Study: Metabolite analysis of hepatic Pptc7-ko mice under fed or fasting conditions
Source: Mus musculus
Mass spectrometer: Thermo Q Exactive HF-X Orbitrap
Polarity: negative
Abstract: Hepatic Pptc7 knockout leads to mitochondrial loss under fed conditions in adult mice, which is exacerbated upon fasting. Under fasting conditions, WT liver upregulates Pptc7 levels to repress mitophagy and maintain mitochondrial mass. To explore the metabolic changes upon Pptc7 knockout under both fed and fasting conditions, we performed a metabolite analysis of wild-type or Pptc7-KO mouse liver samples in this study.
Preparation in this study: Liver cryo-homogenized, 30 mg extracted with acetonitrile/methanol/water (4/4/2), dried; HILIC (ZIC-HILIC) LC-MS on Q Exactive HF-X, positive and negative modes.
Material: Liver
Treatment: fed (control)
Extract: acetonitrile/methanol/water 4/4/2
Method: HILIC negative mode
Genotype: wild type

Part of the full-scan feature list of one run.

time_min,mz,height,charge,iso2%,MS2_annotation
8.81,142.019,7.1e6,1,-,
8.87,148.043,1.4e7,1,4,
8.89,141.016,1.6e8,-,-,
8.89,181.071,7.2e6,1,1,C6H14O6 [M-H]-
8.95,201.025,1.8e7,-,-,
8.99,217.003,3.9e7,1,-,
8.99,299.006,4.6e6,1,2,
9.21,215.032,7.4e7,-,-,
9.21,242.051,5.8e7,1,2,
9.21,217.029,2.4e7,-,-,
9.22,296.135,8.0e6,1,2,
9.23,116.071,5.1e7,1,-,
9.25,146.045,9.1e6,1,-,
9.26,216.036,4.8e6,-,-,
9.28,113.023,4.6e7,-,-,
9.28,119.034,2.9e7,1,1,
9.29,179.055,7.6e7,-,-,
9.29,239.077,4.0e7,-,-,
9.29,131.034,4.5e6,-,-,
9.30,128.034,1.3e7,1,-,C5H6NO3-
9.31,71.013,2.7e7,-,-,
9.31,143.034,1.2e7,1,1,
9.31,85.028,6.8e6,-,-,
9.33,180.059,4.9e6,1,-,
9.36,161.045,2.5e7,-,-,
9.36,101.023,2.3e7,-,-,
9.36,221.066,6.2e6,1,2,
9.39,360.130,7.7e6,1,3,C15H22NO9-
9.40,180.066,2.4e7,1,-,
9.46,187.072,1.9e7,1,1,Aceglutamide; C7H12N2O4 [M-H]-
9.49,238.093,1.2e7,1,-,C8H16NO7-
9.57,167.020,3.3e7,1,1,C5H4N4O3 [M-H]-
9.66,146.965,4.7e7,1,1,
9.77,254.015,4.7e7,1,2,
9.77,236.004,1.8e7,1,-,
9.77,226.996,8.6e6,1,31,
9.78,114.055,3.1e7,1,-,
9.78,142.998,1.2e7,1,1,C5H3O5-
9.78,181.028,9.0e6,1,5,
9.80,135.029,1.9e7,1,1,
